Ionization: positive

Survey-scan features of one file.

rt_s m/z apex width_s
18 203.086 6.1e5 35
18 303.010 3.5e5 38
21 145.954 3.0e5 35
21 193.052 2.3e5 38
24 205.016 6.4e5 35
24 205.015 3.4e5 35
24 179.000 2.6e5 19
24 201.993 2.2e5 22
24 262.013 2.0e5 31
27 203.000 5.5e5 31
27 185.985 2.1e5 38
27 159.982 1.7e5 35
30 174.034 7.4e5 41
30 110.020 6.5e5 9
30 219.031 5.2e5 35
30 225.091 3.7e5 44
30 288.910 2.6e5 28
30 199.013 2.2e5 22
34 186.981 6.4e5 28
34 177.992 3.0e5 47
34 262.050 2.4e5 31
34 239.053 1.6e5 28
37 159.969 4.1e5 47
40 285.154 3.7e5 19
40 202.001 2.9e5 25
40 293.175 2.8e5 22
40 130.979 2.5e5 38
40 140.996 1.5e5 22
43 219.027 5.5e5 35
43 135.945 3.7e5 35
43 203.081 3.0e5 19
43 227.015 2.6e5 31
43 134.987 2.3e5 35
43 118.943 2.2e5 41
43 270.021 2.2e5 38
43 237.091 2.0e5 28
43 169.045 2.0e5 31
46 160.989 5.7e5 16
46 176.984 5.5e5 41
46 203.086 4.1e5 19
46 175.977 2.3e5 41
49 200.000 6.0e5 16
49 391.284 3.8e5 16
49 221.047 2.8e5 22
49 114.984 2.0e5 28
52 143.959 5.3e5 35
59 170.065 6.8e5 16
59 127.024 3.5e5 28
59 205.091 2.2e5 25
62 153.133 5.7e5 9
62 179.132 3.4e5 16
65 162.096 5.8e5 13
65 354.180 5.2e5 13
65 153.132 2.9e5 13
65 196.142 2.3e5 19
81 150.065 3.7e5 13
84 177.582 6.9e5 16
84 177.584 5.6e5 16
84 133.058 5.5e5 41
84 168.075 5.5e5 28
84 198.075 4.5e5 16
84 168.075 4.2e5 13
84 334.143 3.8e5 13
87 273.106 7.5e5 19
87 257.115 5.8e5 13
87 354.153 5.3e5 13
87 875.385 4.7e5 16
87 112.052 4.3e5 25
90 252.108 6.5e5 13
90 372.113 5.8e5 31
90 375.115 3.7e5 16
93 353.157 7.5e5 16
93 373.114 6.7e5 16
93 301.127 4.2e5 22
93 357.168 3.2e5 16
93 353.176 3.0e5 22
96 449.683 7.7e5 19
96 457.150 7.6e5 22
96 707.333 7.5e5 19
96 280.076 7.3e5 13
96 708.336 7.2e5 22
96 548.691 7.0e5 16
96 382.622 6.1e5 16
96 546.192 6.0e5 19
96 545.219 5.8e5 41
96 524.714 5.7e5 28
96 930.305 5.5e5 16
96 457.672 5.5e5 16
96 357.141 5.0e5 41
96 466.157 4.5e5 22
96 272.103 4.4e5 38
96 225.558 4.1e5 13
96 407.072 3.6e5 31
96 273.607 2.3e5 13
100 288.078 7.8e5 19
100 466.658 7.4e5 19
100 205.045 7.4e5 22
100 288.084 6.3e5 19
100 713.292 6.2e5 9
100 716.765 6.2e5 13
100 618.258 5.9e5 19
100 357.640 5.8e5 9
100 712.288 5.6e5 22
100 633.227 5.2e5 28
100 800.800 5.1e5 19
100 238.050 4.5e5 28
100 579.156 4.2e5 16
100 206.045 3.2e5 22
103 201.008 5.9e5 35
103 785.829 5.9e5 19
103 714.265 3.1e5 16
106 726.211 7.6e5 19
106 910.287 7.6e5 16
106 354.142 7.5e5 19
106 875.406 7.1e5 13
106 690.307 6.2e5 13
106 545.268 5.9e5 22
106 228.581 4.4e5 16
106 228.326 3.6e5 19
109 616.740 7.7e5 16
109 609.253 6.1e5 19
109 608.249 5.8e5 16
109 531.700 5.4e5 16
109 881.365 4.4e5 16
109 364.113 4.1e5 16
109 616.238 4.1e5 19
109 152.388 3.7e5 19
109 459.650 3.7e5 22
109 363.611 2.7e5 19
112 334.992 7.8e5 13
112 378.037 7.3e5 9
112 625.225 6.6e5 28
112 623.723 5.9e5 13
112 167.068 5.7e5 13
112 336.132 5.7e5 13
112 557.134 5.5e5 19
112 439.675 5.3e5 19
112 447.663 5.0e5 22
112 468.087 4.9e5 13
112 523.711 4.6e5 16
112 708.261 4.3e5 16
112 567.143 4.1e5 19
112 457.141 3.7e5 16
112 455.153 3.3e5 16
112 203.085 2.6e5 75
115 424.170 7.5e5 13
115 158.016 7.3e5 13
115 575.145 6.8e5 13
115 286.178 5.5e5 9
115 483.610 5.2e5 16
115 304.188 4.8e5 9
115 626.228 4.8e5 16
115 240.967 4.5e5 13
115 298.016 3.5e5 31
115 186.058 3.4e5 41
115 242.963 2.3e5 22
118 187.081 6.5e5 28
118 316.615 5.6e5 16
118 236.956 5.2e5 13
118 379.045 5.1e5 19
118 235.989 4.2e5 19
118 235.031 4.1e5 22
118 202.016 4.0e5 47
118 253.019 3.7e5 22
118 189.097 3.6e5 47
118 182.075 2.0e5 13
121 238.967 7.6e5 13
121 141.959 6.6e5 19
121 182.985 5.4e5 13
121 273.107 4.0e5 16
121 448.350 4.0e5 44
121 200.000 3.2e5 88
121 110.020 3.1e5 22
121 174.033 2.9e5 31
121 176.984 2.4e5 135
128 182.075 4.9e5 16
128 259.002 2.8e5 16
128 285.128 2.8e5 31
131 195.535 6.5e5 13
131 184.985 5.6e5 35
131 218.044 4.2e5 47
131 284.126 4.1e5 19
131 273.111 2.9e5 16
134 238.050 7.9e5 16
134 187.082 6.9e5 22
134 177.034 6.6e5 126
134 135.066 5.0e5 19
134 371.043 4.5e5 13
134 219.031 2.7e5 31
137 141.959 6.7e5 16
137 255.969 5.6e5 9
137 236.034 5.6e5 44
137 203.000 2.6e5 60
137 225.091 2.5e5 35
137 143.959 2.0e5 35
140 184.985 7.2e5 19
140 202.016 6.4e5 31
140 285.154 3.4e5 44
140 240.002 3.3e5 22
140 236.034 3.1e5 28
140 288.032 3.0e5 82
140 270.021 2.3e5 50
140 191.036 1.7e5 31
140 145.034 1.5e5 19
143 110.020 4.2e5 31
143 208.079 3.8e5 13
143 205.016 3.5e5 60
143 216.067 2.5e5 22
143 257.958 2.1e5 13
143 159.969 2.0e5 25
147 162.072 8.0e5 13
147 486.190 7.7e5 13
147 483.196 7.0e5 13
147 242.605 5.8e5 13
147 392.178 5.5e5 13
147 242.601 5.4e5 13
147 488.210 4.3e5 13
147 189.097 4.2e5 50
147 215.049 3.8e5 19
147 391.284 3.7e5 38
147 174.034 3.4e5 25
147 169.080 3.0e5 44
147 219.027 2.8e5 41
147 215.566 2.8e5 16
147 271.142 2.5e5 16
147 252.011 1.9e5 13
147 1498.068 1.6e5 28
147 1495.972 1.3e5 19
150 296.968 7.4e5 13
150 224.053 4.3e5 16
150 203.086 4.3e5 44
150 347.953 3.9e5 13
150 181.043 3.8e5 22
150 295.976 3.2e5 31
150 446.075 3.2e5 16
150 193.930 3.0e5 19
150 294.000 3.0e5 19
150 345.008 2.9e5 13
150 177.992 2.7e5 41
150 152.046 2.5e5 31
153 187.081 7.9e5 19
153 216.081 6.3e5 13
153 312.023 5.5e5 19
153 298.979 3.5e5 41
153 221.036 2.9e5 41
153 300.980 2.8e5 31
156 255.970 5.5e5 25
156 441.185 4.7e5 13
156 267.057 3.2e5 19
156 172.018 2.8e5 72
156 219.031 2.5e5 57
156 262.050 2.0e5 60
156 134.035 1.9e5 16
156 170.066 1.7e5 31
159 218.044 6.6e5 35
159 174.034 4.3e5 97
159 143.959 3.4e5 28
159 176.984 2.5e5 25
159 201.993 2.2e5 38
159 181.042 2.1e5 19
162 111.081 3.9e5 13
162 186.058 3.7e5 44
162 273.107 2.8e5 22
162 202.001 1.9e5 35
165 238.050 8.0e5 16
165 182.985 6.4e5 13
165 298.016 4.6e5 38
165 176.984 4.0e5 25
165 221.039 3.7e5 60
165 179.000 2.1e5 35
165 289.580 2.1e5 35
169 285.154 5.2e5 16
169 158.973 4.9e5 69
169 219.031 4.3e5 50
169 216.028 3.7e5 28
169 275.164 3.7e5 44
172 221.043 7.3e5 57
172 182.985 6.6e5 31
172 236.034 6.5e5 19
172 189.097 5.6e5 22
172 186.058 4.4e5 25
172 373.118 3.8e5 56
172 227.016 3.6e5 35
172 290.082 2.9e5 35
172 134.987 2.4e5 60
172 172.018 1.9e5 19
175 221.036 4.0e5 22
175 134.987 2.6e5 94
178 214.090 3.3e5 163
178 270.022 2.8e5 16
178 220.003 2.5e5 38
178 209.073 2.4e5 25
178 146.063 1.8e5 44
178 408.075 1.6e5 25
178 193.052 1.6e5 31
181 189.097 7.2e5 31
181 205.016 4.8e5 47
181 203.000 4.5e5 41
181 300.990 4.3e5 19
181 175.977 3.0e5 66
181 203.996 2.5e5 78
181 127.024 2.1e5 75
184 203.085 4.7e5 44
184 160.990 4.3e5 60
184 251.007 3.2e5 41
187 186.981 6.8e5 41
187 227.016 3.3e5 28
187 253.954 3.3e5 100
187 289.081 2.9e5 38
187 246.029 2.6e5 25
187 273.980 2.5e5 22
187 203.059 2.3e5 126
187 221.047 2.2e5 22
187 263.044 2.2e5 19
187 114.984 2.1e5 79
187 222.044 2.1e5 28
187 201.043 2.0e5 82
187 280.097 1.9e5 50
187 146.063 1.3e5 22
191 251.008 5.5e5 31
191 225.091 4.0e5 41
191 185.066 3.5e5 35
191 172.018 3.3e5 75
191 237.959 2.9e5 19
191 342.992 2.2e5 28
191 155.003 1.8e5 50
191 193.987 1.7e5 31
194 236.034 6.1e5 31
194 200.000 5.5e5 31
194 143.959 3.1e5 47
194 135.945 2.7e5 113
194 204.990 1.9e5 25
194 248.992 1.8e5 22
194 1493.877 1.7e5 38
197 298.017 6.8e5 41
197 300.990 5.3e5 31
197 145.616 4.8e5 25
197 186.980 4.4e5 94
197 263.044 3.8e5 19
197 270.022 3.2e5 28
197 177.992 2.7e5 135
197 179.000 2.3e5 35
197 149.023 1.6e5 25
197 175.041 1.4e5 22
200 202.016 7.8e5 13
200 182.985 6.8e5 31
200 265.059 5.4e5 50
200 186.979 4.6e5 25
200 457.154 4.4e5 72
200 222.054 3.4e5 25
200 230.006 3.4e5 28
200 365.132 2.3e5 47
200 228.006 2.0e5 25
200 158.011 2.0e5 97
200 272.037 1.9e5 22
203 174.034 5.6e5 63
203 160.989 3.2e5 60
203 288.580 2.7e5 50
206 219.027 4.5e5 16
206 175.018 3.0e5 35
206 118.943 2.6e5 179
206 189.079 2.0e5 82
209 186.058 5.2e5 35
209 160.989 3.9e5 144
209 188.067 3.8e5 47
209 216.028 3.7e5 44
209 143.959 2.9e5 126
209 159.969 2.8e5 144
209 144.958 2.1e5 50
209 188.083 2.0e5 66
209 121.122 1.5e5 22
213 185.066 5.8e5 82
213 285.154 5.4e5 47
213 288.032 4.9e5 50
213 237.959 2.9e5 44
213 262.050 2.1e5 38
213 211.092 1.8e5 107
216 200.000 5.5e5 28
216 253.954 2.7e5 85
216 219.019 2.6e5 50
216 143.001 2.2e5 107
216 179.000 2.0e5 38
219 297.971 5.2e5 25
219 216.028 4.3e5 38
219 203.000 3.6e5 41
219 221.047 1.9e5 44
222 220.110 4.7e5 19
222 134.987 2.7e5 151
222 169.080 1.6e5 41
225 203.085 5.6e5 35
225 303.010 3.3e5 47
225 191.036 2.1e5 63
228 186.058 6.9e5 88
228 219.031 6.8e5 113
228 143.959 5.9e5 13
228 159.969 4.6e5 69
228 391.284 4.5e5 41
228 273.980 4.4e5 66
228 109.013 3.5e5 157
228 216.045 3.3e5 16
